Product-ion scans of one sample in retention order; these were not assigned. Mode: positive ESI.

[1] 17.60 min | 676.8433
# mz	I(rel) [%]
198.9567	12.5
200.9528	33.3
200.9714	9.5
216.9260	6.6
225.0507	11.3
225.0675	7.1
226.9516	100.0
242.9283	8.9
253.9473	9.7
254.9606	8.3
267.1005	6.8
270.9792	9.4
294.9428	11.8
336.9234	16.1
336.9397	6.9
361.0273	13.4
362.0299	7.5
362.9260	18.2
404.9171	25.6
421.0193	9.8
430.9011	17.2
472.8953	12.4
472.9239	8.7
474.9305	6.6
540.8871	14.8
540.9051	9.1
624.8589	6.8
663.4459	7.4

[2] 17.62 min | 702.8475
# mz	I(rel) [%]
198.9541	7.4
225.0544	21.3
225.0674	4.9
226.9522	100.0
227.0494	4.7
247.0372	3.6
265.0509	3.0
267.9191	3.0
288.9173	5.8
294.9524	3.9
335.0561	4.4
340.9225	4.2
352.8862	3.3
361.0340	5.9
362.9322	22.3
362.9596	5.7
363.9265	3.1
390.8440	4.0
430.9179	45.2
430.9454	9.1
498.9078	26.0
534.8802	3.4
560.9116	3.9
566.0078	3.4
566.8936	14.7
634.8652	5.9

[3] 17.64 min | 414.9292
# mz	I(rel) [%]
204.9384	9.3
210.9981	19.0
216.9249	11.1
220.9374	20.4
226.9481	100.0
232.9118	28.7
235.0573	9.3
251.2001	9.3
269.0152	10.7
271.0200	9.3
278.8937	21.8
285.1508	9.7
289.2679	11.1
301.1398	26.3
303.0687	10.0
311.8592	12.5
318.9903	10.0
319.1516	12.8
322.9587	11.1
345.0782	14.9
345.1483	10.4
348.0609	11.1
387.9696	11.4
387.9901	51.6
412.2859	10.0
413.2691	47.1
413.2841	45.3
413.2882	33.6

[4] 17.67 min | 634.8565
# mz	I(rel) [%]
216.9213	8.5
216.9322	4.1
225.0433	8.7
225.0549	28.8
226.0547	8.6
226.9530	100.0
226.9759	7.9
226.9919	5.7
243.9420	4.6
247.0401	3.7
265.0447	6.4
288.9166	3.9
294.9389	5.2
352.9044	4.4
361.0295	19.3
362.0285	4.4
362.9309	73.1
415.8871	3.9
430.8522	4.9
430.9153	57.0
430.9850	4.5
431.9177	10.2
432.9816	4.1
451.0031	5.4
497.0135	7.3
497.0427	3.8
498.9036	13.3
518.9847	3.8

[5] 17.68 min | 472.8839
# mz	I(rel) [%]
196.1420	7.4
197.0155	6.9
200.9548	100.0
208.8931	7.4
214.8915	6.9
219.0199	7.9
225.0523	18.3
225.0713	14.6
226.8940	10.0
226.9526	38.0
249.9086	6.9
268.9028	6.9
268.9385	11.8
270.9771	8.8
288.9952	6.9
293.0435	8.3
294.9086	15.1
294.9229	18.1
310.8652	6.9
311.0349	11.3
319.3185	7.2
336.9158	12.0
336.9218	18.3
336.9417	7.4
357.9343	6.9
407.0182	13.9
413.2613	8.6
428.1162	7.9

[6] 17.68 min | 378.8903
# mz	I(rel) [%]
195.1223	100.0
203.1126	25.4
206.8912	24.6
208.8820	35.3
218.8734	30.3
222.8539	25.4
225.0517	61.5
226.8867	46.7
226.8913	68.0
232.0675	32.0
232.0799	36.1
234.9424	32.0
241.0294	31.2
242.9264	50.8
250.1023	31.2
251.8775	29.5
254.8930	45.1
278.8911	24.6
280.9061	35.3
294.9181	59.8
295.9252	36.9
296.9266	64.7
297.9313	29.5
337.9647	53.3
337.9823	36.9
369.8038	29.5
376.2371	27.1
377.2771	29.5

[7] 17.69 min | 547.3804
# mz	I(rel) [%]
200.9498	6.1
216.9237	5.1
218.9225	6.3
225.0530	14.9
226.9542	42.7
247.0358	5.6
262.9287	5.1
305.1409	100.0
306.1471	21.5
307.1464	4.7
312.8047	6.5
323.1362	7.9
323.1508	20.3
324.1524	13.7
336.8066	12.5
355.8208	5.7
368.8733	6.5
381.7951	6.1
387.9934	7.6
426.7838	4.7
432.9492	5.3
471.7825	5.1
478.9368	6.3
479.2396	7.7
480.2338	5.7
486.8212	5.1
489.8217	5.6
522.1697	5.1

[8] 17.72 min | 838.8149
# mz	I(rel) [%]
216.9306	3.2
225.0561	5.9
226.9520	100.0
227.9618	3.4
228.9527	3.9
256.9656	3.7
267.9266	4.0
284.9616	3.3
336.9333	5.0
361.0311	9.7
362.0178	5.6
362.0322	4.7
362.9301	26.7
370.8778	3.4
430.8985	4.6
430.9156	8.5
486.9205	3.6
497.0046	4.5
498.8785	3.7
498.9027	8.0
510.8867	3.9
556.8749	3.8
566.8992	15.2
567.8977	3.7
634.8713	7.3
702.8668	15.0
770.8405	6.5
792.9199	3.4

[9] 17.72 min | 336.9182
# mz	I(rel) [%]
195.1806	10.2
195.1998	10.5
197.9297	9.8
198.9433	9.8
200.9544	27.3
203.8463	9.8
217.1459	9.5
220.9362	10.2
225.0576	100.0
225.0807	9.1
227.0624	10.5
230.9611	10.9
233.1251	10.9
233.9556	9.1
235.2428	10.9
244.9172	11.3
245.1156	14.9
246.1240	22.9
266.2554	11.6
267.0979	10.5
277.1096	9.1
277.9078	9.5
279.9172	10.5
280.0068	13.5
281.2300	11.6
303.3103	18.9
319.2775	9.1
321.3048	9.8

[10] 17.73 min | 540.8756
# mz	I(rel) [%]
200.9544	61.4
225.0457	11.1
225.0551	20.3
225.0674	8.6
226.9547	77.0
247.0360	16.0
268.9393	9.7
271.1283	7.2
288.9269	7.0
294.9232	17.0
325.0156	9.2
325.0267	8.8
327.2032	43.3
335.0324	9.4
335.0488	9.6
336.9297	100.0
336.9539	10.5
338.8258	7.8
361.0285	8.6
362.9154	20.1
375.9848	6.8
388.9184	9.7
403.0156	8.0
404.9158	35.5
419.3342	7.0
430.9081	8.8
449.0166	7.8
485.8219	9.6

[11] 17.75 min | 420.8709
# mz	I(rel) [%]
195.1378	8.0
203.0537	9.5
216.9218	100.0
216.9632	9.5
218.9157	9.2
225.0558	29.8
226.9534	46.1
226.9728	15.2
233.1391	8.3
233.1531	9.8
239.1493	10.4
243.1954	8.3
245.1185	14.3
255.0029	13.4
276.9720	8.0
277.2854	8.6
282.2115	8.3
282.9694	12.2
283.8675	9.8
285.1223	8.3
299.1665	9.2
322.9532	8.0
326.8770	9.2
351.9960	9.2
355.0139	11.3
377.2830	8.6
390.1013	8.3
400.9636	8.3

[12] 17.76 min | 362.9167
# mz	I(rel) [%]
196.0241	5.2
197.9211	5.4
208.8864	6.7
213.2230	5.8
216.9294	7.7
224.9544	7.7
225.0541	56.8
225.0802	8.8
226.0527	11.8
226.0785	5.4
226.9501	100.0
226.9794	5.6
236.9009	6.7
238.9008	5.8
245.9077	7.1
248.0053	5.6
261.1001	5.4
269.9927	6.0
275.9310	6.2
282.9243	6.9
285.0164	5.8
299.1930	8.0
299.2566	5.2
300.2478	8.2
309.2587	6.5
320.0027	6.9
336.1497	5.8
344.1763	5.2

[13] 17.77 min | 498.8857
# mz	I(rel) [%]
225.0542	16.8
225.0679	5.2
226.0602	3.2
226.9527	100.0
226.9780	5.5
293.0445	4.7
361.0292	4.6
362.9288	11.2

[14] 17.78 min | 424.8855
# mz	I(rel) [%]
203.0759	19.5
218.9220	6.3
220.9352	8.9
225.0416	3.4
225.0540	7.8
239.1474	14.8
245.1196	100.0
245.1469	5.3
246.1234	9.5
247.1142	3.9
263.1336	3.0
288.9226	21.1
331.9256	3.6

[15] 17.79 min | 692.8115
# mz	I(rel) [%]
197.0202	7.7
198.9519	6.4
200.9598	9.0
210.9821	6.8
216.9239	13.6
218.9135	8.5
225.0457	17.8
225.0578	32.1
226.9550	100.0
284.7115	5.9
288.9217	5.9
336.9248	10.7
361.0318	10.8
362.9272	18.8
362.9688	6.9
412.9822	6.4
420.8828	33.1
422.8619	6.4
422.8838	7.4
430.9033	9.4
436.9641	10.4
437.1943	6.6
488.8704	6.6
517.8644	8.4
556.8691	8.4
572.8437	6.6
623.9223	7.2
645.7401	6.1

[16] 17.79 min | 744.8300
# mz	I(rel) [%]
200.9523	43.6
200.9704	8.8
216.9203	9.3
225.0531	26.8
226.9541	100.0
226.9883	9.0
232.9091	14.3
242.9267	10.7
256.9634	8.7
267.9305	8.0
361.0273	15.5
362.9292	16.0
378.9048	15.1
388.9919	8.7
425.1251	8.7
430.9284	8.7
446.8849	8.0
472.8777	8.8
472.9029	33.3
473.9044	7.6
476.9184	8.3
497.0060	8.0
498.8389	8.1
498.8990	7.6
540.8940	18.2
554.8895	7.8
608.8694	8.1
608.8961	9.7

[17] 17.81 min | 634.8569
# mz	I(rel) [%]
198.9569	4.8
225.0526	22.0
226.0499	5.4
226.9533	100.0
227.9576	5.2
242.9186	3.7
267.9379	4.2
268.9077	3.8
294.9233	4.3
294.9413	15.1
316.8640	5.5
322.9565	6.2
336.9108	3.8
361.0269	14.0
362.9260	82.5
363.9295	7.8
383.0098	5.3
415.8852	4.0
430.9175	47.4
430.9348	17.2
430.9799	4.0
492.8815	5.0
497.0021	12.6
498.9002	17.3
518.9269	4.6
564.9913	6.7
566.0090	3.9
566.8815	4.9

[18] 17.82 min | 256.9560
# mz	I(rel) [%]
197.0564	53.7
197.2003	42.6
198.1861	38.9
198.9756	48.1
201.1278	31.5
208.0311	38.9
209.1498	68.5
213.0084	44.4
215.9925	42.6
216.1050	53.7
223.1343	100.0
227.0785	48.1
230.1314	24.1
231.0146	48.1
231.1100	61.1
240.1019	29.6
240.2347	44.4
241.9818	40.7
255.1753	57.4

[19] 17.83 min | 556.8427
# mz	I(rel) [%]
198.9550	7.2
200.9534	9.1
216.9243	25.0
218.9249	7.9
225.0554	48.1
226.9515	100.0
226.9763	15.2
232.9073	7.5
284.9128	8.1
284.9524	13.1
288.9249	11.1
293.0421	13.9
294.9447	9.2
327.0255	7.1
336.9192	6.9
336.9320	6.9
352.8962	19.8
352.9066	18.8
361.0137	7.9
361.0298	24.0
362.9277	14.6
368.8826	7.4
371.2181	7.2
371.2399	20.4
420.8851	12.6
430.9134	7.9
444.9790	9.2
514.9001	7.7

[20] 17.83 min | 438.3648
# mz	I(rel) [%]
211.0257	27.5
213.1626	16.5
225.0562	22.5
226.9508	36.3
232.9097	46.7
234.1265	18.7
236.8845	17.6
239.1505	100.0
239.1650	28.0
239.1870	23.1
240.1731	18.1
244.9628	17.6
245.9053	17.6
257.0249	19.2
288.9061	16.5
296.7145	19.8
300.8981	55.5
302.2165	18.7
303.0326	21.4
313.9931	17.6
344.9947	22.0
360.9235	17.6
368.0661	17.6
368.9359	16.5
379.1526	17.6
379.8222	24.7
387.9832	23.6
409.9394	18.1

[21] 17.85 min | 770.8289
# mz	I(rel) [%]
200.9548	6.0
216.9204	3.1
225.0567	13.0
226.9533	100.0
226.9742	9.2
226.9877	5.3
227.9513	3.2
243.9432	5.0
267.1079	3.2
272.9487	5.4
308.9357	3.1
352.8980	3.4
361.0137	3.1
361.0300	7.5
361.0452	5.4
362.9289	18.9
420.8799	4.6
430.9149	19.7
430.9417	4.9
450.9939	4.0
466.8163	3.1
498.8841	4.8
498.9074	18.2
564.9954	3.2
566.8834	12.6
634.8926	3.1
702.8660	5.1
742.9578	3.1

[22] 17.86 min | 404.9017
# mz	I(rel) [%]
200.9560	100.0
201.9514	14.0
202.0885	17.9
213.1626	15.1
225.0430	20.7
225.1036	12.9
236.1664	30.2
236.9080	13.4
250.9648	22.4
267.1404	21.2
277.9072	32.4
279.8352	15.1
286.9398	12.9
299.0606	16.8
311.0326	14.0
311.0578	36.3
313.1690	17.3
316.1015	16.2
339.1567	18.4
346.0020	14.0
346.0561	18.4
348.1352	12.9
354.9171	16.2
360.3274	30.2
371.2236	21.8
379.0211	25.1
389.3518	12.9
403.2259	14.0

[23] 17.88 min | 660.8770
# mz	I(rel) [%]
194.9335	9.4
198.9560	13.6
200.9479	10.5
214.8995	7.8
216.9231	21.6
216.9443	9.9
225.0552	49.0
226.9520	100.0
265.9319	8.7
267.9266	13.6
279.9073	10.1
293.0396	8.0
320.9664	7.8
336.9315	8.9
344.9919	8.5
346.8717	8.9
361.0286	34.0
362.9285	39.4
392.9364	9.1
408.9238	8.5
424.8961	9.1
430.9120	11.5
486.9954	9.9
498.9082	13.2
521.8731	9.9
573.9312	8.0
592.9023	13.6
592.9213	11.5

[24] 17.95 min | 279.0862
# mz	I(rel) [%]
201.0452	100.0
202.0435	10.4
202.0602	5.8
203.0712	11.5
209.0214	4.4
210.1561	4.9
211.0069	4.9
219.0436	8.2
219.0592	42.9
219.0927	8.9
220.0497	9.7
220.0624	14.2
220.9339	10.2
221.0204	4.7
221.0522	4.9
225.0669	4.6
232.9779	4.7
235.1677	5.1
238.0526	10.6
238.1419	6.2
238.1561	5.3
246.0445	5.1
250.1749	4.9
250.2015	4.6
260.0869	5.3
267.8840	5.1
277.1784	5.1
277.2370	4.6

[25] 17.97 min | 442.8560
# mz	I(rel) [%]
216.9181	10.6
226.9539	100.0
230.8947	19.7
236.9834	10.2
238.9055	11.3
241.0493	10.9
242.9277	12.8
244.9268	10.6
256.9169	10.2
262.9064	9.9
277.1223	9.9
277.2549	10.2
294.9557	10.2
306.8950	43.4
306.9089	31.8
307.1061	10.2
323.1862	14.6
344.9549	11.7
344.9862	20.8
345.9907	29.9
352.2172	9.9
369.8303	11.3
370.2337	10.2
374.9881	12.4
376.0441	9.9
381.0358	9.9
441.2878	16.8
441.3268	30.3

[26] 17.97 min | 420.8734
# mz	I(rel) [%]
195.1271	11.2
200.9520	10.8
215.1250	9.4
216.9207	100.0
218.9218	17.8
225.0508	21.0
226.9566	51.4
238.9139	14.7
239.1469	10.5
267.9241	12.2
270.9670	10.5
272.9336	10.1
277.8976	9.4
284.9905	9.8
287.9416	10.5
288.9243	9.8
298.8860	10.5
300.8980	11.5
303.8500	9.4
307.9750	19.9
324.9536	11.2
327.7383	10.5
333.9222	9.8
344.9919	10.8
354.8594	14.0
389.2401	11.5
407.3277	9.8
408.9110	12.6

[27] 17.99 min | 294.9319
# mz	I(rel) [%]
200.9542	6.1
203.0701	18.2
209.1609	10.8
210.2582	10.1
223.2060	8.8
225.0547	100.0
225.9105	5.7
226.0515	26.0
226.8963	8.1
226.9534	69.9
226.9949	9.1
227.9570	11.5
227.9883	11.5
234.9048	8.1
237.0094	9.1
244.9340	6.1
244.9795	8.8
253.8785	8.4
264.1937	11.2
279.1519	8.8
292.1833	4.4
293.1051	10.1
293.2205	10.1
293.2493	12.5

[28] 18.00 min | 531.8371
# mz	I(rel) [%]
194.9411	11.1
200.9535	19.3
214.8954	13.7
225.0565	58.1
226.9515	100.0
261.9277	11.9
268.9737	14.0
285.8000	10.6
293.0370	10.0
306.9103	12.9
312.8034	13.5
318.7935	35.1
325.8110	13.2
326.8986	11.3
327.0151	11.6
329.2186	19.3
336.8009	41.2
336.9329	21.1
361.0268	25.1
381.7970	17.9
385.8047	9.5
398.9217	9.8
430.9240	12.9
450.9907	14.0
452.3802	9.8
472.8068	11.3
489.8091	38.3
530.1710	10.0

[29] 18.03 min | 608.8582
# mz	I(rel) [%]
200.9495	39.8
216.9182	15.9
225.0555	23.9
226.9523	100.0
226.9810	16.8
227.9534	17.7
232.9028	12.5
241.0274	10.5
253.9505	26.6
254.9468	11.4
300.8965	11.2
309.2839	10.3
311.0348	23.0
312.9148	12.1
336.9293	96.2
337.9189	10.5
337.9428	10.7
349.0158	11.0
404.9056	12.3
404.9189	22.6
412.9856	13.6
424.8983	14.8
430.9070	14.3
430.9206	17.4
471.7965	10.3
472.9016	13.2
472.9166	11.2
547.7707	10.7

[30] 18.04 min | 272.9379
# mz	I(rel) [%]
199.9377	10.9
204.9866	19.7
213.0688	19.0
213.1626	13.9
224.0736	15.3
225.0538	100.0
225.9174	16.1
228.1802	12.4
238.1254	19.0
242.2414	10.2
248.8643	7.3
255.9388	9.5
261.9195	19.7
266.3229	8.8
270.8511	8.0
271.1107	20.4

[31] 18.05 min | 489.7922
# mz	I(rel) [%]
197.0220	10.2
200.9571	22.9
208.1305	10.5
216.9260	47.0
218.9280	16.0
220.9271	9.9
225.0577	21.7
226.0601	10.8
226.9524	100.0
288.9207	14.5
288.9347	10.2
300.8900	11.1
327.0110	17.8
334.8347	9.9
348.9868	11.7
352.9045	11.7
355.8539	16.0
363.0029	10.2
373.9188	9.6
388.8777	10.2
422.8759	12.6
439.0692	21.7
458.8878	9.9
463.9630	9.9
471.7918	12.3
483.9646	10.5
484.7799	9.6
489.7912	10.5

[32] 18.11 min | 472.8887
# mz	I(rel) [%]
200.0589	6.6
200.9537	100.0
208.8997	7.7
222.9055	8.6
224.9406	6.8
225.0516	14.3
226.8710	6.8
226.9497	25.0
232.8797	10.1
236.8835	8.3
248.0825	6.8
254.8966	6.8
268.8696	10.7
268.8827	8.6
268.9082	10.7
291.1963	13.2
293.8132	6.8
294.9224	28.3
310.9192	7.9
333.0092	9.2
336.9271	9.9
344.8893	12.7
346.9223	7.9
381.7993	15.4
398.8911	8.1
404.8198	7.0
404.9122	12.1
413.3752	9.2

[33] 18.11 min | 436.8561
# mz	I(rel) [%]
197.0091	13.0
200.9585	18.1
204.0212	16.8
204.9208	19.3
210.1872	13.9
211.0353	14.3
213.0285	13.0
226.9516	41.2
232.9074	100.0
233.9111	11.8
234.8954	11.8
239.1530	97.9
240.1588	22.3
251.0910	13.9
258.9698	11.8
259.1201	11.8
275.1382	13.4
300.8948	20.2
301.2088	15.1
303.0327	23.1
303.0554	11.8
304.9557	17.7
321.9115	11.8
322.8938	14.3
350.9256	12.2
363.1138	12.2
366.9821	36.5
419.4189	13.0

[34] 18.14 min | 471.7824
# mz	I(rel) [%]
195.1421	11.8
200.9527	100.0
200.9705	20.3
212.9169	11.2
215.9070	11.2
220.9089	11.8
220.9328	16.6
225.8783	12.2
226.8931	43.6
226.8974	47.6
226.9515	57.1
227.8889	11.8
232.8821	11.5
232.9071	14.5
240.9575	16.6
242.9210	13.5
268.9659	25.3
275.8853	12.5
283.1765	14.2
284.1790	15.2
294.9231	68.3
326.8244	12.5
336.9341	16.6
336.9529	13.5
381.3167	13.2
387.9087	11.5
402.9309	11.5
426.7921	14.2

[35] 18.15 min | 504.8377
# mz	I(rel) [%]
225.0563	32.2
226.9536	73.3
232.9107	34.2
258.9008	23.8
262.8543	17.8
288.9148	17.3
288.9321	16.8
294.7901	20.8
300.9020	100.0
322.8954	37.6
323.1000	34.2
336.7928	22.3
336.8055	19.8
336.8378	17.8
368.8907	17.8
370.9315	25.7
374.0046	21.3
379.0352	27.7
387.8822	18.3
403.9386	20.8
407.3354	21.3
409.8935	23.3
419.8976	17.8
434.9761	26.2
471.8132	32.2
487.8097	23.3
488.7720	21.8
489.8116	43.1

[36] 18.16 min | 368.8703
# mz	I(rel) [%]
197.0628	10.9
204.9230	13.9
206.9220	9.7
206.9943	16.8
227.0486	10.9
232.9102	100.0
232.9247	29.8
241.2751	14.3
245.1197	14.7
246.1190	12.6
252.8575	10.5
253.1960	13.9
254.9011	13.0
255.0311	12.2
262.0112	11.3
268.2650	10.9
274.2274	11.8
297.2448	12.2
301.1477	10.1
301.2093	17.7
311.1406	10.5
321.0524	11.8
324.8404	12.6
324.9149	13.9
339.1314	10.5
344.9805	10.9
348.3323	11.3
351.2870	10.9

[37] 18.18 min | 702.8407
# mz	I(rel) [%]
225.0521	9.3
226.9520	100.0
226.9768	16.7
228.9550	7.8
250.2161	6.4
259.9067	6.0
280.9323	6.4
293.0409	8.0
294.9397	9.6
294.9728	9.6
318.8427	6.9
361.0282	6.4
362.9306	36.4
387.0168	6.9
398.8337	10.4
406.9201	10.4
430.8859	9.1
430.9110	64.2
432.8391	9.1
473.9778	7.8
498.9040	22.4
502.9076	7.3
524.9849	6.0
525.8480	6.4
564.9948	6.5
566.8785	6.5
566.8983	12.9
623.4365	6.5

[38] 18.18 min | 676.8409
# mz	I(rel) [%]
200.9554	48.6
216.9262	17.9
220.9590	11.6
225.9473	10.0
226.9525	100.0
226.9661	21.0
253.9471	27.3
267.9256	13.2
267.9492	15.1
288.9425	12.5
289.9595	16.6
294.8190	11.9
294.9899	14.4
318.8771	16.0
336.9293	27.0
347.8823	12.5
377.9017	15.4
379.0232	16.6
382.8828	12.9
405.9165	11.6
408.1097	11.9
428.8990	10.3
437.8249	14.7
458.7942	10.3
468.8887	14.7
474.9547	11.6
571.8461	10.3
660.6498	12.5

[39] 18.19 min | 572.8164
# mz	I(rel) [%]
226.9486	86.1
232.9099	48.7
254.9035	16.5
298.8622	14.2
300.9025	38.1
312.8979	15.2
336.8031	29.7
354.8526	20.3
368.8862	17.7
371.2299	22.6
381.8049	34.5
381.8114	25.5
398.8315	22.6
418.8734	17.4
436.8674	59.4
436.9086	24.8
451.7944	17.4
467.8304	14.2
471.7968	73.9
477.8329	14.2
485.8562	29.7
485.9172	16.1
487.8215	15.5
489.8053	100.0
503.8378	18.4
545.8040	14.8
570.3047	16.1
570.3945	15.2

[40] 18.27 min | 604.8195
# mz	I(rel) [%]
198.9572	16.3
200.9555	21.1
204.9165	14.6
219.8703	11.9
222.9229	19.0
225.0568	21.1
226.9540	100.0
288.9269	17.3
292.9296	11.9
305.8654	12.9
306.8530	18.7
362.9286	14.3
381.0276	11.9
398.8356	20.8
401.8960	18.4
404.9040	24.8
405.0416	13.6
408.8213	12.2
426.9147	12.2
467.8389	20.1
467.8885	11.9
467.9156	15.0
472.8322	19.7
489.8169	23.1
536.8277	15.6
536.8379	16.0
536.8542	37.7
536.8775	13.9

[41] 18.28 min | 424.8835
# mz	I(rel) [%]
204.9778	10.8
218.9005	19.7
220.9366	45.6
225.0600	13.1
226.9623	18.9
234.8884	12.0
236.9080	12.0
238.9197	11.2
239.1486	45.6
239.1730	13.5
240.1548	30.1
245.1184	100.0
245.1357	22.8
246.9338	17.4
249.0793	12.7
261.9616	12.0
282.3453	11.6
287.1551	11.6
288.9255	43.2
298.8542	12.7
306.8513	18.9
331.9238	41.7
337.9359	21.6
365.1937	12.0
377.9018	18.9
399.9191	12.4
400.2528	12.4
415.0133	13.9

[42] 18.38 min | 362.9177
# mz	I(rel) [%]
195.1015	12.3
197.0392	13.4
208.8975	13.9
214.9858	17.1
218.8712	26.7
220.9408	14.4
225.0560	24.1
225.9174	19.8
226.9526	100.0
235.9195	13.4
236.9057	17.1
237.8514	19.8
249.0068	14.4
249.1228	12.8
253.0962	13.4
253.2350	16.6
262.9139	14.4
262.9337	14.4
277.0077	15.5
284.8665	17.1
294.8897	44.4
295.9608	16.6
296.8912	17.1
304.8622	13.9
306.9988	12.8
334.9889	16.0
361.1620	16.6
361.2755	13.4

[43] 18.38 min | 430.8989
# mz	I(rel) [%]
208.8864	5.0
221.1342	4.7
225.0531	7.2
226.1522	4.6
226.9527	100.0
226.9782	13.5
227.9560	4.7
254.9761	5.7
274.8666	4.9
278.1860	5.2
292.9139	5.4
293.0370	5.7
294.8835	15.8
306.8513	4.6
312.2946	5.0
312.8765	4.7
332.9393	5.0
338.8016	5.0
351.8898	4.9
353.2119	5.4
362.8630	5.5
366.8278	5.4
366.9861	5.2
369.3182	5.7
391.0634	5.4
402.7926	5.0
415.2628	5.5
415.9806	4.7

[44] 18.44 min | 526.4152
# mz	I(rel) [%]
198.9563	26.5
226.9558	47.7
236.8821	25.8
250.8654	19.9
294.8006	25.8
306.8969	19.2
318.7976	33.8
319.9014	27.8
320.9043	19.9
322.9533	28.5
322.9973	21.2
327.1924	64.3
327.2044	100.0
327.2261	49.0
340.7882	23.2
343.9776	21.9
390.8121	23.8
432.9697	21.9
435.3173	23.8
458.8597	20.5
463.8411	19.9
464.9825	23.2
465.7768	32.4
477.8194	29.8
486.8875	28.5
496.8770	24.5
512.9678	20.5
524.5325	22.5

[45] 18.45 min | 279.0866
# mz	I(rel) [%]
196.0027	12.4
196.0884	8.6
201.0482	68.6
201.0605	20.5
201.0996	8.1
202.0145	20.0
203.0003	30.8
203.2348	7.6
204.0999	16.2
205.0138	62.7
207.1268	15.7
209.0347	17.3
210.9113	10.8
217.0241	17.3
219.0574	100.0
219.0789	17.3
220.0611	40.0
220.9316	13.0
221.0113	13.0
221.9248	16.8
233.0724	25.9
235.1724	11.9
236.0347	17.8
236.0559	8.6
237.8703	11.9
246.0565	15.1
250.1773	24.9
263.1746	18.9

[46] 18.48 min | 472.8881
# mz	I(rel) [%]
200.9545	33.8
200.9846	11.4
204.9603	12.1
208.8841	26.5
222.8516	13.2
226.8871	10.3
226.9518	22.1
226.9678	10.3
236.8755	29.4
240.8901	13.2
243.8954	11.4
254.8906	18.8
261.1334	18.0
270.9822	11.8
272.8577	11.0
294.9218	100.0
310.9207	13.6
318.8673	12.5
329.8423	11.0
330.8271	12.1
338.8686	19.8
346.8542	15.4
359.0154	11.8
407.0096	18.0
413.2728	13.6
434.8926	11.8
459.3156	12.9
470.2989	11.4

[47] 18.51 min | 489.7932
# mz	I(rel) [%]
226.9508	71.7
237.0353	34.5
244.9149	26.5
270.8260	29.2
273.0778	29.2
275.7836	28.3
285.8078	45.1
288.9243	100.0
311.0434	28.3
312.8005	38.9
314.8074	27.4
322.9368	35.4
333.8887	27.4
336.8012	38.9
365.0445	34.5
366.9715	27.4
371.2683	30.1
375.0148	27.4
381.7982	41.6
400.9115	31.0
404.0994	32.7
422.8803	48.7
423.8762	33.6
424.8902	28.3
429.7966	27.4
431.8937	29.2
444.9679	30.1
471.7907	45.1

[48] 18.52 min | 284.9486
# mz	I(rel) [%]
199.9529	67.5
201.0518	62.1
205.9191	45.9
208.9794	78.4
210.9513	73.0
212.9548	100.0
214.9858	67.5
221.9795	70.3
223.9522	67.5
224.0644	32.4
225.9128	78.4
226.0463	62.1
226.1061	54.1
226.1315	67.5
228.9601	83.8
229.1038	78.4
234.9471	73.0
239.9217	37.8
242.9615	75.7
244.8670	83.8
254.1176	59.5
254.2079	91.9
257.0641	32.4
269.1734	81.0
274.7473	32.4
282.9924	54.1
283.2231	67.5
283.2721	56.8

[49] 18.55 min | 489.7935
# mz	I(rel) [%]
216.9275	44.8
226.9402	45.7
226.9530	49.1
240.9804	25.0
246.8832	27.6
261.8799	36.2
284.9492	29.3
286.7946	41.4
288.9263	100.0
296.7936	30.2
320.9345	28.4
326.8632	25.9
327.0237	32.8
328.8727	29.3
352.8411	44.8
358.8559	31.9
368.8506	25.9
380.8652	34.5
381.7982	45.7
394.8900	25.0
400.8993	26.7
422.8809	25.0
428.7990	39.6
431.7093	27.6
439.0654	30.2
450.9341	39.6
453.7879	25.9
456.8994	33.6

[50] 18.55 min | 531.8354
# mz	I(rel) [%]
226.9502	37.6
227.9837	17.5
231.1240	19.6
284.8123	16.5
306.8553	30.4
308.8523	17.0
312.7926	17.0
312.8051	19.6
314.8158	21.7
318.7915	59.8
336.7961	23.7
336.8129	50.0
338.8157	18.0
361.0253	18.6
363.7951	19.6
381.8001	52.1
396.7569	16.5
426.7942	39.7
434.8830	32.0
436.8600	24.7
453.7869	22.7
471.7967	100.0
471.8041	91.3
472.7912	31.4
473.8293	24.7
485.8511	22.7
489.8078	94.8
503.8108	17.0

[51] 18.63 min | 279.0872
# mz	I(rel) [%]
194.9219	7.7
194.9967	8.2
199.0275	7.1
201.0479	100.0
201.1626	7.1
202.0646	7.7
203.0025	26.0
203.0733	6.6
203.9512	8.2
205.0215	14.8
205.0414	6.3
208.8830	15.1
208.9816	7.1
218.0266	5.8
219.0587	59.2
219.0766	9.6
220.0406	7.4
220.0542	6.0
222.0882	9.0
223.1671	6.0
236.0323	8.5
238.0687	7.4
240.9732	6.9
245.0011	7.4
246.2198	6.9
247.1118	8.5
250.1725	6.6
265.1600	7.1
